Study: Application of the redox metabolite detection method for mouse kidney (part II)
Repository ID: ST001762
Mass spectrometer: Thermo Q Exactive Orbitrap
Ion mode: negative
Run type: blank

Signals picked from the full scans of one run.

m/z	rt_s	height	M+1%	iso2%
123.902	15	1.0e6	-	-
162.893	15	9.6e5	-	-
157.087	15	7.9e5	-	-
171.102	15	7.5e5	-	-
239.130	15	7.4e5	-	-
159.894	15	7.2e5	-	-
96.960	15	7.1e5	-	-
269.248	15	5.7e5	-	-
118.992	15	5.1e5	-	-
157.123	17	2.9e6	-	-
88.988	17	1.4e6	-	-
117.019	17	1.3e6	-	-
147.030	17	8.6e5	-	-
133.087	17	6.8e5	-	-
160.893	17	6.2e5	-	-
133.945	17	6.0e5	-	-
189.040	17	5.9e5	-	-
215.092	17	4.9e5	-	-
264.160	18	6.6e5	-	-
235.170	18	6.4e5	-	-
266.151	18	5.0e5	-	-
239.059	18	4.6e5	-	-
233.155	20	5.7e5	-	-
239.130	22	5.3e5	-	-
249.149	25	9.8e5	-	-
121.029	28	2.3e6	-	-
239.130	28	9.0e5	10	-
310.129	28	4.9e5	-	-
312.145	28	4.9e5	-	-
252.135	28	4.7e5	-	-
85.029	30	1.7e7	-	-
87.045	30	5.4e6	-	-
111.020	36	3.3e6	-	-
117.056	37	9.7e6	-	-
169.098	37	9.1e6	-	-
102.056	37	4.7e6	-	-
94.981	37	4.7e6	-	-
344.150	37	8.8e5	-	-
184.061	37	6.9e5	-	-
199.170	38	2.0e6	-	-
